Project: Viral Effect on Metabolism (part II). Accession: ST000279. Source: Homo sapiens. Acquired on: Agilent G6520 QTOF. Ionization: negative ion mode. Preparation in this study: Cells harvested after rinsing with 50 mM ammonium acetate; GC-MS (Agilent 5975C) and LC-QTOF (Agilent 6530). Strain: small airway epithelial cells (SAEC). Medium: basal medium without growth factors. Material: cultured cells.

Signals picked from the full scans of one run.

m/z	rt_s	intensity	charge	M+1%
1040.039	6	3.3e4	1	28
1176.236	6	1.7e4	1	36
574.490	97	4.3e3	1	40
572.480	98	5.8e3	1	49
536.503	99	5.9e3	1	43
596.525	99	4.1e3	1	44
428.872	100	1.3e4	1	11
490.878	100	8.4e3	-	-
219.175	100	8.2e3	-	-
426.875	100	7.1e3	-	-
432.866	100	6.0e3	-	-
492.873	100	5.8e3	-	-
488.886	100	5.6e3	-	-
318.904	100	5.1e3	-	-
60.994	100	4.2e3	-	-
316.906	100	4.1e3	-	-
165.038	101	4.4e3	-	-
235.181	101	4.1e3	-	-
448.265	104	6.2e3	-	-
755.458	104	5.7e3	1	45
766.527	104	5.4e3	1	51
607.384	105	1.2e4	1	43
414.253	105	5.4e3	1	38
764.540	106	8.9e3	-	-
475.303	106	5.5e3	-	-
502.252	106	3.9e3	-	-
249.034	107	5.9e3	-	-
432.264	107	5.8e3	-	-
461.289	107	5.6e3	-	-
473.284	107	5.2e3	-	-
202.055	107	5.2e3	-	-
489.298	107	4.3e3	-	-
463.287	107	3.9e3	1	37
247.050	108	1.2e4	-	-
253.021	108	8.1e3	-	-
447.275	108	5.8e3	-	-
591.336	108	4.4e3	-	-
291.104	108	4.3e3	-	-
609.360	108	4.0e3	-	-
416.269	109	1.5e4	1	28
275.220	109	7.4e3	1	18
459.310	109	6.8e3	-	-
487.283	109	6.2e3	-	-
470.256	109	4.1e3	-	-
635.359	109	4.0e3	-	-
188.940	110	4.8e3	-	-
122.968	111	5.1e3	-	-
792.545	112	1.9e4	-	-
821.575	112	7.2e3	-	-
60.994	115	1.1e4	-	-
494.870	115	6.2e3	1	15
490.880	116	2.2e4	1	12
407.279	116	1.3e4	1	29
793.546	116	8.8e3	-	-
596.524	116	8.3e3	1	45
435.284	116	5.2e3	-	-
598.538	116	5.0e3	-	-
433.295	117	2.9e4	1	33
239.060	117	1.8e4	1	26
165.041	117	1.8e4	1	20
488.888	117	1.7e4	-	-
318.904	117	1.5e4	1	8
581.368	117	1.2e4	1	42
316.907	117	1.1e4	-	-
390.254	117	6.5e3	-	-
449.290	117	5.2e3	-	-
463.299	117	4.3e3	1	37
476.334	117	4.3e3	-	-
428.872	118	4.2e4	-	-
313.078	118	1.6e4	1	30
149.009	118	4.3e3	-	-
818.580	119	3.4e4	1	47
223.029	119	1.4e4	1	20
763.565	119	9.8e3	-	-
788.543	119	8.3e3	1	54
486.896	119	6.0e3	1	18
794.550	119	4.6e3	1	41
706.632	119	4.0e3	1	55
842.588	119	4.0e3	1	61
790.555	120	3.0e4	1	46
816.573	120	2.2e4	1	50
844.603	120	1.7e4	1	48
761.578	120	1.4e4	-	-
776.576	120	1.0e4	1	55
764.539	120	1.0e4	1	51
762.555	120	8.9e3	-	-
804.602	120	8.7e3	1	52
315.289	120	5.5e3	1	28
646.612	120	5.2e3	1	46
536.503	121	1.6e4	1	38
538.517	121	8.1e3	1	39
572.479	121	6.6e3	1	44
574.488	121	5.3e3	1	39
698.552	121	4.0e3	-	-
429.875	122	4.6e3	-	-
426.875	123	2.3e4	1	11
434.864	123	4.3e3	-	-
430.869	124	3.6e4	1	10
280.931	124	1.0e4	-	-
504.888	124	6.0e3	-	-
